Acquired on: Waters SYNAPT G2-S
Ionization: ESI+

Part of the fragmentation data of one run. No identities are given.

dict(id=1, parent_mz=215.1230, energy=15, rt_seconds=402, ions=[(67.9232, 5), (73.0535, 4), (92.1110, 5), (93.9561, 8), (97.9061, 4), (100.0313, 12), (101.0536, 7), (102.9521, 13), (118.9163, 20), (131.9251, 5), (136.8604, 9), (136.9259, 5), (139.1602, 6), (145.0806, 17), (152.9930, 9), (154.8403, 6), (155.0988, 5), (155.9853, 7), (157.0701, 4), (197.8044, 9), (215.1216, 100)])

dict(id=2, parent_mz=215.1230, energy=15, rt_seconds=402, ions=[(92.8973, 4), (95.0803, 5), (96.9292, 3), (112.8858, 4), (112.9847, 7), (115.9493, 3), (117.0664, 8), (123.0294, 2), (128.9268, 10), (133.9853, 4), (138.9818, 8), (154.9747, 6), (201.0441, 4), (215.1239, 100)])

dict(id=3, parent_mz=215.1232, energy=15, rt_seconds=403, ions=[(81.0280, 6), (122.1112, 11), (133.1789, 8), (136.9247, 7), (137.1781, 3), (143.0790, 4), (146.0913, 10), (154.9965, 7), (159.1134, 8), (172.0688, 4), (174.0112, 10), (174.2005, 4), (175.9519, 6), (190.8255, 9), (197.0324, 5), (199.2279, 3), (199.9517, 7), (215.1223, 100)])

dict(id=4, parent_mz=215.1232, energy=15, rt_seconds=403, ions=[(113.0525, 4), (141.9233, 12), (174.9901, 4), (176.9630, 5), (182.1917, 19), (202.1171, 9), (203.1387, 8), (215.1204, 35), (215.1266, 100)])

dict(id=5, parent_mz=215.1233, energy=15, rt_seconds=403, ions=[(55.0821, 7), (64.0580, 8), (91.0309, 8), (95.8917, 4), (103.9397, 6), (106.9131, 8), (109.0291, 7), (118.0574, 8), (121.9361, 5), (123.8868, 5), (136.9220, 7), (140.0529, 5), (140.9047, 7), (147.8324, 17), (153.1083, 8), (156.0869, 7), (197.9232, 10), (198.1405, 6), (198.1893, 5), (205.7607, 9), (212.0254, 10), (215.1228, 100)])

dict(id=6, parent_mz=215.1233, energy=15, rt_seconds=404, ions=[(87.0083, 10), (87.9313, 5), (113.9848, 29), (118.0577, 9), (136.9725, 29), (136.9820, 30), (147.9944, 12), (198.8674, 27), (201.0442, 9), (215.1230, 100)])

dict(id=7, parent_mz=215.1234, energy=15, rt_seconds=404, ions=[(54.0152, 5), (62.8914, 6), (92.8918, 4), (93.8799, 5), (97.0318, 6), (101.0975, 11), (110.8927, 11), (114.8826, 6), (124.9473, 6), (129.0619, 11), (136.1527, 5), (144.0748, 8), (145.0319, 5), (149.0249, 8), (160.9663, 6), (177.1554, 9), (177.9203, 6), (180.0708, 8), (185.8155, 10), (189.1651, 6), (189.9125, 7), (215.1239, 100)])

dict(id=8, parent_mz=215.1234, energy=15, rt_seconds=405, ions=[(101.0558, 3), (111.8668, 6), (112.9837, 3), (116.9244, 3), (130.0218, 6), (133.9264, 8), (133.9402, 3), (140.9523, 4), (200.0877, 6), (215.1227, 100)])

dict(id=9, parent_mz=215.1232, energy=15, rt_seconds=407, ions=[(71.8786, 19), (97.0399, 16), (99.1293, 48), (101.1113, 33), (104.9264, 22), (112.9577, 21), (114.9480, 20), (118.1492, 28), (121.8372, 24), (126.8307, 24), (138.8340, 46), (144.1111, 63), (144.9967, 26), (147.9105, 25), (157.9753, 14), (161.1905, 71), (171.8417, 39), (186.1033, 21), (191.9022, 19), (198.8980, 15), (213.0541, 19), (215.1229, 100)])

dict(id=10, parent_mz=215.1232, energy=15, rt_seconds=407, ions=[(52.8964, 13), (100.9526, 9), (118.9147, 12), (133.9268, 4), (138.9073, 3), (139.8963, 13), (144.0766, 6), (171.0753, 5), (184.1068, 7), (201.0473, 6), (213.2480, 9), (215.1234, 100)])

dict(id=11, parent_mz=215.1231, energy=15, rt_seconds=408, ions=[(51.0489, 8), (56.0756, 19), (57.9750, 46), (58.0573, 15), (61.0561, 29), (89.9719, 42), (98.8731, 9), (108.0192, 12), (111.9055, 18), (116.9249, 15), (124.0498, 10), (125.0995, 15), (128.0364, 13), (129.0583, 16), (132.0977, 15), (134.0571, 16), (144.8241, 16), (153.8546, 32), (156.9948, 38), (163.9383, 22), (174.0825, 19), (215.1206, 100)])

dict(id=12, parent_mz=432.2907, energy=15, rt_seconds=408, ions=[(87.0396, 30), (89.0537, 46), (165.8559, 33), (177.1095, 13), (179.0662, 17), (191.8458, 27), (197.2005, 15), (248.8237, 13), (254.2005, 100), (274.1372, 9), (332.8240, 21), (343.9336, 9), (348.1788, 12), (363.7405, 14), (371.1671, 13), (379.9049, 27), (402.1546, 9), (414.9224, 13), (415.2535, 17), (415.2610, 23), (415.2702, 14), (416.2732, 17)])

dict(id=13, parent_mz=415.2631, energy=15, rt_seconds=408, ions=[(89.0537, 42), (133.0820, 27), (136.1099, 41), (177.7949, 100), (179.1256, 15), (215.0757, 65), (221.1323, 14), (224.1014, 22), (241.8987, 16), (242.1363, 14), (279.0542, 27), (282.7884, 14), (301.9513, 18), (325.1775, 31), (344.1804, 58), (355.1423, 35), (378.9621, 20), (396.1918, 28), (397.3137, 22)])

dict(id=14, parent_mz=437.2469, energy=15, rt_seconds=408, ions=[(206.9097, 1), (214.1635, 2), (214.8617, 1), (237.1312, 1), (255.0967, 2), (257.0808, 4), (269.2928, 2), (312.8456, 2), (334.0710, 1), (336.0071, 2), (338.8082, 1), (341.9906, 1), (351.8023, 2), (354.8003, 1), (374.0222, 1), (377.3620, 2), (380.9845, 2), (381.0697, 2), (402.9378, 2), (406.9088, 1), (431.7374, 1), (437.2464, 100)])

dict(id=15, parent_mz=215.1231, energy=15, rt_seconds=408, ions=[(108.9466, 25), (116.0426, 17), (122.9465, 12), (124.9619, 37), (147.9915, 25), (166.9410, 16), (175.0677, 11), (197.1029, 17), (201.0411, 14), (206.1278, 14), (215.1239, 100)])

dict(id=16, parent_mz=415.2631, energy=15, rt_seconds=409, ions=[(56.9577, 71), (87.0375, 59), (89.0535, 94), (138.9600, 67), (174.0176, 36), (195.0188, 38), (200.1247, 27), (209.8599, 53), (215.0111, 37), (223.1167, 35), (249.8497, 40), (291.8300, 21), (292.8072, 71), (295.8633, 26), (315.0065, 46), (327.2137, 32), (329.2236, 24), (345.3965, 100), (370.1301, 56), (372.0835, 27)])

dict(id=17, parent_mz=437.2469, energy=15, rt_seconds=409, ions=[(147.0384, 1), (156.8844, 1), (301.8076, 1), (314.0261, 1), (324.0865, 1), (328.9285, 1), (342.0190, 1), (346.9562, 1), (355.9383, 1), (366.6606, 2), (420.9620, 1), (437.2473, 100)])

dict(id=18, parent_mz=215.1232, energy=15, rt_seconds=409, ions=[(82.9512, 26), (91.0461, 18), (93.0662, 15), (96.9536, 26), (116.1012, 33), (116.9270, 14), (134.9222, 30), (136.9268, 17), (143.9013, 10), (152.9250, 27), (156.8672, 9), (159.0930, 26), (165.9709, 28), (171.8943, 22), (172.0717, 13), (173.8863, 9), (174.0096, 21), (174.8143, 10), (182.8972, 26), (202.0739, 18), (203.7932, 14), (215.1220, 100)])

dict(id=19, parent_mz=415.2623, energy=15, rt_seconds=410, ions=[(89.0287, 33), (89.0516, 13), (133.0769, 24), (133.0844, 23), (163.0431, 24), (194.9139, 12), (222.1393, 19), (238.1123, 43), (251.0254, 25), (257.0239, 61), (267.8502, 20), (282.9592, 18), (293.0092, 14), (311.0157, 25), (326.7031, 85), (333.9740, 34), (356.9073, 21), (374.7714, 34), (375.3966, 20), (378.9062, 20), (388.7257, 34), (404.7690, 100)])

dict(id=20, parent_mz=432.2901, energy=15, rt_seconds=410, ions=[(89.0534, 62), (133.0801, 29), (134.0836, 11), (157.8273, 59), (184.0332, 34), (184.8471, 14), (218.8380, 13), (221.1386, 14), (256.8277, 45), (258.7866, 12), (264.1661, 36), (265.8112, 11), (265.8184, 8), (295.8633, 24), (310.7845, 24), (353.2256, 41), (397.0481, 29), (412.2697, 12), (415.2579, 100), (416.0118, 10), (419.7954, 10)])

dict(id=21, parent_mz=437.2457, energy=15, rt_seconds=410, ions=[(130.9148, 1), (157.2002, 2), (192.0963, 3), (192.8243, 1), (210.1859, 1), (237.9953, 2), (245.8306, 1), (256.8114, 2), (297.2899, 3), (328.8176, 1), (347.2264, 1), (391.9814, 1), (393.2135, 4), (394.2234, 3), (409.4929, 1), (415.2748, 1), (421.2492, 1), (428.3285, 2), (430.8044, 3), (437.2471, 100)])

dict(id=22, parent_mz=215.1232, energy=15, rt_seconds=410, ions=[(91.0481, 31), (105.0160, 33), (117.0643, 24), (118.9148, 29), (141.9660, 12), (146.0100, 38), (146.9080, 33), (215.1236, 100)])

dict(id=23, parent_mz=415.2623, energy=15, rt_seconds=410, ions=[(87.0365, 30), (135.0586, 34), (156.8802, 14), (167.0342, 26), (185.0077, 29), (185.8306, 17), (187.1002, 28), (223.8790, 33), (260.0216, 100), (285.1193, 14), (294.8735, 33), (309.3129, 36), (311.8383, 15), (314.1932, 21), (316.9454, 20)])

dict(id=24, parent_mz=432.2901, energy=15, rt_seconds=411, ions=[(89.0536, 100), (131.0447, 50), (133.0793, 22), (177.1055, 26), (239.1481, 44), (264.8157, 15), (265.1754, 27), (281.8131, 36), (327.1989, 17), (390.6944, 54), (415.2639, 48), (417.1682, 52)])

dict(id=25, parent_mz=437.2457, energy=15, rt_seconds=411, ions=[(91.8808, 35), (187.1107, 5), (189.0189, 2), (246.0481, 5), (254.8542, 2), (284.9724, 4), (297.0629, 4), (355.8452, 8), (391.1146, 2), (437.2455, 100)])

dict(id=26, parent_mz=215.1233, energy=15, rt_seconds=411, ions=[(55.0133, 46), (63.0176, 15), (65.9643, 25), (77.9930, 41), (95.0547, 81), (99.0369, 25), (105.0697, 42), (113.9566, 19), (114.0802, 25), (126.9841, 37), (128.0540, 15), (141.0056, 23), (141.0741, 28), (145.0414, 18), (156.0758, 24), (156.9772, 95), (157.9792, 18), (160.1075, 25), (172.0986, 27), (176.7973, 36), (195.1865, 22), (215.1265, 100)])

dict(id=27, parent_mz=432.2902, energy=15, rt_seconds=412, ions=[(137.9056, 20), (146.9682, 18), (208.0665, 19), (286.8105, 34), (293.7990, 28), (304.6663, 100), (310.3338, 64), (327.1980, 38), (339.2680, 35), (345.1922, 49), (347.8638, 46), (350.8308, 21), (356.0614, 55), (375.0721, 17), (380.9164, 20), (389.8297, 37), (395.9250, 27), (400.4165, 44), (401.8794, 18), (407.3379, 28), (414.6691, 32), (415.9741, 61)])

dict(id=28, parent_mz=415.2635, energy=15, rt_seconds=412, ions=[(124.9863, 47), (139.9965, 47), (173.1285, 74), (247.8905, 53), (251.7223, 39), (260.8365, 55), (293.0053, 61), (302.1487, 76), (312.8029, 100), (336.1278, 58), (345.3662, 89), (345.8407, 53), (372.9666, 42)])

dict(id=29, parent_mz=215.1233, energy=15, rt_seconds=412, ions=[(93.0262, 41), (114.9444, 52), (118.9151, 12), (118.9401, 11), (134.0017, 23), (136.9237, 16), (144.0762, 37), (158.1716, 18), (160.0269, 11), (160.0369, 30), (173.0450, 19), (174.0980, 41), (200.0445, 19), (201.0473, 32), (215.1233, 100)])

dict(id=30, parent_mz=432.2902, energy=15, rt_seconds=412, ions=[(133.0820, 70), (137.0881, 45), (169.0998, 39), (177.1141, 100), (195.9568, 40), (217.7503, 33), (239.9608, 51), (291.2579, 30), (295.0161, 39), (298.9000, 34), (308.8020, 31), (315.6883, 37), (327.7722, 46), (332.8889, 31), (338.3584, 45), (341.9153, 48), (369.1411, 34), (375.2511, 30), (381.9894, 51), (391.0089, 25), (415.2660, 34), (426.3897, 78)])

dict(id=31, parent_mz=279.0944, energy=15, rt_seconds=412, ions=[(97.9922, 8), (100.9850, 4), (111.9545, 4), (114.9458, 6), (120.9677, 5), (128.0541, 6), (137.0952, 9), (154.0753, 4), (155.0744, 4), (173.0466, 11), (189.8673, 3), (200.8738, 3), (201.0442, 100), (201.0808, 4), (202.0402, 4), (215.0172, 4), (216.0251, 3), (226.0744, 9), (235.0432, 7), (235.0493, 11), (261.1355, 5), (279.0966, 94)])

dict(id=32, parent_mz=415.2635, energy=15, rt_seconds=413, ions=[(151.0325, 62), (174.0125, 100), (218.8834, 61), (219.1201, 45), (230.0795, 23), (250.0979, 41), (251.0875, 39), (259.0256, 62), (267.8393, 21), (270.9293, 33), (295.9611, 88), (376.9945, 38), (393.2397, 50)])

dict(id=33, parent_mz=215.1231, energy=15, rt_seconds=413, ions=[(58.0183, 32), (65.9526, 16), (80.1025, 13), (92.9862, 13), (98.1134, 13), (110.0142, 13), (112.9620, 93), (112.9833, 21), (114.1405, 11), (114.9475, 16), (117.0872, 15), (132.0780, 33), (137.0531, 20), (142.1734, 12), (143.0766, 22), (149.0243, 12), (150.9924, 12), (160.9716, 43), (172.0722, 15), (186.0551, 15), (189.0751, 24), (215.1237, 100)])

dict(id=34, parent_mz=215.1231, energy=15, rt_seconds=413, ions=[(95.9117, 36), (96.9543, 100), (114.9442, 17), (115.9959, 36), (141.0653, 31), (155.8964, 30), (161.1036, 17), (174.1423, 14), (201.0411, 47), (212.1512, 63), (215.1201, 58)])

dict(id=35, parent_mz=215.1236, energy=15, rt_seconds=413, ions=[(68.9116, 6), (82.9717, 100), (91.0405, 6), (98.0333, 4), (101.0520, 25), (107.0541, 6), (112.9855, 5), (114.9480, 5), (118.1453, 6), (123.9697, 18), (125.9094, 7), (133.9230, 7), (153.0621, 14), (159.0389, 7), (160.0582, 12), (184.1969, 9), (185.0974, 4), (191.0679, 6), (200.1835, 8), (205.9257, 5), (207.2493, 5), (215.1243, 17)])

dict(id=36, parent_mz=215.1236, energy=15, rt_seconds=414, ions=[(70.9516, 36), (111.9542, 27), (117.0645, 32), (120.0364, 42), (123.0866, 27), (131.9170, 17), (141.0646, 40), (145.0830, 13), (148.0766, 26), (148.0938, 16), (171.0972, 15), (180.1025, 35), (199.0716, 34), (215.1274, 100)])

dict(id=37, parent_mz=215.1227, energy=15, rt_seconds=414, ions=[(60.9107, 10), (66.0039, 22), (85.9075, 17), (93.0011, 36), (100.8807, 22), (113.9165, 24), (118.0597, 13), (120.1364, 28), (128.0595, 34), (130.8713, 12), (131.9196, 59), (132.9584, 17), (141.8373, 11), (148.1065, 26), (151.0221, 29), (165.0508, 15), (173.9909, 70), (180.8355, 29), (184.2177, 20), (201.0565, 18), (203.1397, 89), (215.1227, 100)])

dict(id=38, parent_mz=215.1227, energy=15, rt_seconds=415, ions=[(77.0331, 6), (84.9524, 9), (111.1133, 22), (115.9151, 6), (116.9272, 12), (118.9171, 22), (122.9435, 14), (125.9569, 8), (130.9198, 10), (132.9584, 17), (154.0625, 18), (179.0319, 6), (187.0750, 34), (199.1425, 16), (202.2563, 7), (212.2638, 49), (215.1235, 100)])

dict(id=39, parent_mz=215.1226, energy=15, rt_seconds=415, ions=[(53.0038, 63), (74.9427, 18), (84.9599, 47), (92.8914, 20), (97.9248, 54), (113.0307, 35), (113.9566, 24), (126.0834, 18), (126.1665, 37), (132.1617, 20), (132.9584, 20), (133.0544, 24), (134.9366, 18), (141.0108, 27), (145.0834, 29), (159.8469, 45), (163.8490, 24), (174.0990, 24), (189.2257, 18), (192.9290, 18), (209.1888, 22), (215.1237, 100)])

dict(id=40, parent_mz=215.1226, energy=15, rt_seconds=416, ions=[(71.0071, 63), (89.0318, 68), (90.8967, 63), (124.0399, 85), (134.9468, 45), (146.0541, 74), (147.9124, 66), (154.9856, 100), (182.0764, 81), (195.0230, 40), (198.0851, 32)])

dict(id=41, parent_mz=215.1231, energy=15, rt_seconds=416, ions=[(55.9280, 46), (58.9553, 45), (73.0643, 23), (77.0798, 28), (79.9828, 34), (87.9718, 22), (91.1052, 19), (92.8939, 19), (95.0432, 21), (103.8812, 22), (111.9333, 19), (114.9479, 27), (125.0795, 18), (127.9452, 19), (144.0770, 22), (149.0987, 34), (154.9365, 18), (173.9118, 83), (174.9221, 16), (189.8830, 22), (201.0452, 21), (215.1265, 100)])

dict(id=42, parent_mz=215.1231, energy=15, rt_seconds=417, ions=[(118.9169, 19), (127.0671, 16), (140.9134, 100), (151.8569, 34), (172.0805, 23), (201.0431, 13), (215.1251, 52)])

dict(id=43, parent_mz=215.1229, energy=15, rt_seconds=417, ions=[(60.9155, 83), (64.8848, 34), (85.8729, 25), (85.9398, 40), (87.9091, 100), (99.9054, 31), (103.0481, 72), (113.0252, 31), (117.9405, 49), (131.9413, 37), (132.0171, 27), (141.0030, 56), (141.0254, 24), (145.1521, 70), (147.9908, 37), (158.8905, 72), (175.8076, 34), (190.9772, 80), (191.0799, 48), (195.8052, 24), (198.0892, 31), (211.1164, 42)])

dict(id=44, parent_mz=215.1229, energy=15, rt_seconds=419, ions=[(100.9513, 42), (104.9973, 57), (116.9244, 27), (117.0029, 20), (135.8524, 100), (199.0931, 19)])

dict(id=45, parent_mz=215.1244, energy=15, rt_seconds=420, ions=[(90.0278, 59), (112.9860, 67), (130.0607, 48), (132.0741, 42), (132.8979, 28), (141.0062, 54), (144.9589, 58), (159.0760, 100), (163.0332, 51), (182.0645, 64), (200.1898, 63)])

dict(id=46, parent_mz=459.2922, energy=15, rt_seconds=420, ions=[(87.0350, 47), (89.0543, 92), (166.0105, 32), (185.0110, 51), (194.9390, 39), (209.2375, 61), (235.0449, 100), (238.7538, 34), (246.9316, 47), (277.2278, 59), (298.8087, 69), (303.0183, 56), (323.0685, 47), (333.7885, 34), (341.7523, 39), (361.2401, 63), (362.3362, 78), (365.2711, 88), (392.8886, 92), (412.2476, 44), (419.3070, 66), (421.0947, 56)])

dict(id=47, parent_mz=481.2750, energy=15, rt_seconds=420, ions=[(159.0447, 2), (309.7108, 3), (337.1458, 2), (338.9503, 1), (340.2610, 1), (354.9593, 5), (355.9342, 1), (358.8027, 3), (373.6709, 2), (401.6813, 3), (420.8858, 3), (421.7309, 1), (423.4674, 2), (427.9581, 4), (433.4830, 2), (443.7688, 1), (448.1103, 2), (450.4288, 3), (460.0542, 4), (460.6856, 4), (461.3559, 3), (481.2742, 100)])

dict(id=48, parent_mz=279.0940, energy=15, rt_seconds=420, ions=[(94.9985, 15), (129.0586, 6), (137.0343, 7), (149.0918, 10), (153.0655, 8), (171.0353, 10), (183.0360, 9), (195.8746, 6), (200.9174, 8), (201.0226, 8), (201.0435, 100), (202.0457, 36), (202.0527, 25), (202.0799, 6), (203.0530, 7), (217.0371, 14), (222.0786, 6), (222.9765, 6), (226.0102, 6), (235.0441, 12), (235.0484, 28), (279.0960, 81)])

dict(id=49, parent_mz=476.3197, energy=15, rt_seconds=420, ions=[(89.0529, 100), (90.0589, 16), (95.0419, 24), (133.0794, 31), (133.0838, 9), (134.0841, 10), (150.1049, 16), (177.1085, 35), (178.1104, 20), (261.0162, 28), (270.8057, 17), (277.0497, 11), (309.2031, 10), (363.0164, 17), (415.2686, 35), (430.2173, 11), (457.0919, 11), (459.2913, 97), (459.3044, 27), (460.2993, 47), (461.2875, 9), (473.3391, 17)])

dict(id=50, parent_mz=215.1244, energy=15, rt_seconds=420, ions=[(91.0449, 19), (111.0305, 24), (114.9464, 28), (118.9152, 16), (171.0731, 18), (174.0992, 44), (180.8661, 35), (181.0726, 40), (215.1207, 100)])

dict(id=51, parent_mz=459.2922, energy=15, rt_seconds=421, ions=[(86.0899, 21), (87.0385, 25), (164.0114, 19), (277.8120, 21), (302.9434, 40), (365.0353, 12), (389.1096, 14), (394.8171, 12), (396.9865, 36), (403.1649, 21), (417.1239, 100), (459.2855, 30)])

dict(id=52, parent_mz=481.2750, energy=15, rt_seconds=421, ions=[(118.0693, 1), (189.8506, 1), (258.9659, 1), (259.0958, 1), (262.1020, 3), (279.7726, 1), (328.7027, 1), (329.8207, 1), (331.7963, 1), (335.6583, 2), (382.0880, 1), (410.7843, 1), (438.8329, 1), (473.0436, 1), (481.2762, 100)])

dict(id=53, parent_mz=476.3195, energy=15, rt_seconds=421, ions=[(82.9590, 20), (89.0535, 24), (131.0650, 17), (133.0800, 52), (150.9700, 17), (159.8862, 22), (177.0397, 18), (180.1263, 19), (245.2084, 14), (265.1611, 17), (268.0699, 18), (298.8635, 15), (327.2010, 14), (339.2239, 23), (356.1978, 19), (368.1064, 14), (394.6949, 25), (399.7135, 19), (418.8157, 18), (459.2921, 100), (460.2908, 14), (476.3161, 40)])

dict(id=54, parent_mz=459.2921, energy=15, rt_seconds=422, ions=[(65.9133, 33), (89.0520, 24), (133.0796, 34), (173.1272, 20), (177.1125, 20), (225.8546, 36), (238.9673, 57), (254.9574, 18), (323.0528, 38), (347.3811, 56), (361.7948, 30), (363.7413, 100), (372.9743, 42), (383.2806, 38), (386.9322, 35), (399.8231, 24), (444.9894, 49), (446.3125, 30), (447.8139, 44), (450.0609, 30)])

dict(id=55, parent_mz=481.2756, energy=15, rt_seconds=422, ions=[(116.1086, 5), (129.0993, 5), (200.0107, 1), (221.8971, 2), (247.8959, 2), (259.9021, 1), (263.8441, 1), (298.0813, 1), (310.9506, 1), (315.7258, 1), (316.9533, 1), (337.7159, 1), (378.1122, 1), (402.6537, 2), (405.3294, 1), (444.2309, 1), (444.4392, 1), (451.2033, 1), (461.1237, 1), (468.1533, 1), (479.6798, 1), (481.2758, 100)])

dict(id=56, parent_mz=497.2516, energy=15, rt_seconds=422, ions=[(113.0846, 5), (273.0660, 2), (281.0804, 3), (314.1098, 3), (350.8939, 3), (353.1725, 3), (388.0023, 4), (391.8290, 3), (437.7944, 17), (438.3059, 7), (467.6676, 11), (472.0931, 2), (497.2495, 100)])

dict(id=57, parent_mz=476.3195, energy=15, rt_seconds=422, ions=[(87.0384, 22), (87.0411, 34), (89.0531, 67), (133.0771, 41), (133.0820, 29), (147.9895, 18), (177.1074, 17), (222.1361, 18), (302.8559, 26), (327.2019, 12), (348.7794, 34), (366.1757, 11), (369.1989, 10), (384.9605, 17), (416.2720, 10), (437.9520, 12), (456.4711, 14), (459.2874, 100), (459.3008, 28), (460.3026, 10), (462.2881, 15), (476.3172, 26)])

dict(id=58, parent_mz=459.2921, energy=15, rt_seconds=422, ions=[(154.0211, 63), (199.1025, 35), (205.0606, 100), (207.9798, 28), (249.1729, 28), (278.8988, 46), (283.0357, 28), (330.9416, 87), (334.2392, 43), (347.1421, 61), (356.8185, 39), (378.8098, 35), (386.6900, 35), (420.1741, 46)])

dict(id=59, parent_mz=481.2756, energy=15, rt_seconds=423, ions=[(72.0725, 3), (132.0729, 3), (140.9928, 2), (201.0198, 3), (237.9675, 3), (286.8223, 1), (301.0746, 2), (306.8579, 3), (321.8558, 2), (326.8273, 2), (350.1186, 1), (351.0505, 1), (377.1989, 5), (407.4324, 1), (410.9883, 2), (421.1890, 2), (440.1986, 3), (456.4417, 2), (471.0139, 5), (478.3321, 1), (481.2780, 100)])

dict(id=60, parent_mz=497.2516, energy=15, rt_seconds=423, ions=[(264.0482, 3), (279.7960, 3), (350.7359, 2), (366.7914, 3), (388.8684, 3), (431.1002, 2), (442.8579, 3), (444.2295, 4), (451.7581, 4), (478.9358, 3), (497.2514, 100)])
